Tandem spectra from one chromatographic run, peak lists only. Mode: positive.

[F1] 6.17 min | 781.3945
low (<15%)	779.502; 778.454; 690.855; 661.358; 543.329; 438.205; 400.257; 399.253
mid (15-50%)	721.372
high (>50%)	781.403

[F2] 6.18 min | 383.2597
low (<15%)	365.196; 342.339; 287.188; 212.920; 139.036; 136.042; 121.029; 118.031
high (>50%)	383.262; 381.238

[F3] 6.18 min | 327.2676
low (<15%)	325.258; 311.274; 309.252; 309.214; 303.270; 161.101; 97.104
mid (15-50%)	95.016
high (>50%)	327.271; 77.005

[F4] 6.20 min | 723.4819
low (<15%)	689.438; 663.332; 605.327; 585.080; 384.260; 383.249; 365.154; 319.231
mid (15-50%)	381.244
high (>50%)	723.480

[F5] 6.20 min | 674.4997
mid (15-50%)	672.453; 380.355; 373.271; 276.198; 250.961; 173.138; 171.020; 133.084; 88.048
high (>50%)	674.506

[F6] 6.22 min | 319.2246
low (<15%)	317.275; 317.201; 303.019; 299.262; 273.220; 263.235; 247.241; 209.113; 95.048
high (>50%)	319.225

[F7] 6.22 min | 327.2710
low (<15%)	317.250; 310.263; 309.259; 113.027; 97.013; 83.084; 78.002
mid (15-50%)	95.015
high (>50%)	327.267; 77.005

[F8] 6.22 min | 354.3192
low (<15%)	349.315; 295.280; 117.073; 95.017; 77.001
mid (15-50%)	354.321; 332.303; 313.294; 75.025
high (>50%)	331.302

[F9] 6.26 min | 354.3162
low (<15%)	333.307; 314.305; 131.083; 117.073; 99.064
mid (15-50%)	349.326; 332.299
high (>50%)	354.318; 331.305; 313.290

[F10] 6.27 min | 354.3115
low (<15%)	333.298; 147.081; 131.088; 117.073; 95.017; 75.027
mid (15-50%)	332.307; 313.294; 99.062
high (>50%)	331.302

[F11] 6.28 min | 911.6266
low (<15%)	909.692; 909.466; 907.660; 860.976; 851.464; 849.417; 493.393; 231.169; 213.168
high (>50%)	911.623

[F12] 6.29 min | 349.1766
low (<15%)	331.288; 331.205; 329.284; 322.241; 299.188; 227.202; 181.046
mid (15-50%)	347.271; 95.019
high (>50%)	349.179

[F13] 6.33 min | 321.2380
low (<15%)	319.173; 299.060; 276.232; 269.130; 263.205; 235.094; 121.066; 111.084
high (>50%)	321.240; 319.225

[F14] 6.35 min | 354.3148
low (<15%)	131.090; 103.057; 99.062; 93.036; 75.026
mid (15-50%)	354.318; 332.306; 313.294; 117.072
high (>50%)	331.301

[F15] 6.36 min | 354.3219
low (<15%)	349.314; 147.087; 100.071; 75.024
mid (15-50%)	354.319; 332.309; 313.294; 117.074; 77.006
high (>50%)	331.303

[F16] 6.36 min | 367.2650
low (<15%)	365.236; 364.677; 307.179; 229.092; 179.001; 149.134; 149.084; 140.108; 95.087
high (>50%)	367.265

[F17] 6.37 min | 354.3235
low (<15%)	349.309; 295.275; 131.088; 107.053; 95.014; 75.026
mid (15-50%)	332.303; 313.294
high (>50%)	354.319; 331.302

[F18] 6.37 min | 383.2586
low (<15%)	381.331; 381.197; 363.341; 341.196; 319.123; 266.176; 215.094; 112.087
mid (15-50%)	381.256
high (>50%)	383.260

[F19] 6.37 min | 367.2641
low (<15%)	365.353; 365.238; 349.262; 321.105; 303.271; 279.179; 195.056; 119.048; 85.100
high (>50%)	367.264

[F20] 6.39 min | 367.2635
low (<15%)	365.253; 365.213; 349.197; 345.213; 273.037; 191.067; 157.067; 129.073; 128.068
high (>50%)	367.266

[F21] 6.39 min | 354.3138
low (<15%)	349.318; 295.284; 95.016; 75.027
mid (15-50%)	332.309; 313.294; 117.073; 77.006
high (>50%)	354.318; 331.302

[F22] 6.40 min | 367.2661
low (<15%)	365.255; 324.326; 282.113; 273.071; 247.206; 237.015; 141.165; 129.031; 77.005
high (>50%)	367.262

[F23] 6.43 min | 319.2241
low (<15%)	317.248; 310.250; 281.350; 256.229; 254.308; 151.108; 135.109; 135.080; 77.008
high (>50%)	319.225

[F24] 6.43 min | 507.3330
low (<15%)	505.331; 487.360; 460.231; 395.131; 313.327; 200.110; 165.018; 155.016; 133.091
high (>50%)	507.330

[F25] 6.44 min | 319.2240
low (<15%)	317.208; 317.167; 285.235; 277.221; 271.816; 228.978; 218.801; 166.129; 89.059
high (>50%)	319.225

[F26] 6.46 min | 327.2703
low (<15%)	325.311; 310.306; 309.258; 135.881; 96.018; 79.003; 75.028
mid (15-50%)	95.015; 77.005
high (>50%)	327.271

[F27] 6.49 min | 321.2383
low (<15%)	303.702; 254.859; 242.944; 153.126; 153.069; 152.095; 151.094; 81.072
high (>50%)	321.238; 319.225

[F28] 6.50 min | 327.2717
low (<15%)	310.309; 309.268; 285.277; 249.253; 246.196; 143.087; 78.006
mid (15-50%)	95.016; 77.006
high (>50%)	327.272

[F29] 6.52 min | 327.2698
low (<15%)	325.274; 311.275; 310.313; 309.260; 96.017; 95.083; 81.071
mid (15-50%)	95.015; 77.005
high (>50%)	327.271

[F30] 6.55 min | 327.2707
low (<15%)	312.331; 310.307; 309.263; 173.099; 113.026; 81.070; 78.005
mid (15-50%)	95.015; 77.005
high (>50%)	327.272

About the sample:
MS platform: maXis
Study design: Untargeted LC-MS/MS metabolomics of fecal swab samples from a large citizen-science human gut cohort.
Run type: blank
Data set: AmericanGut3K dataset
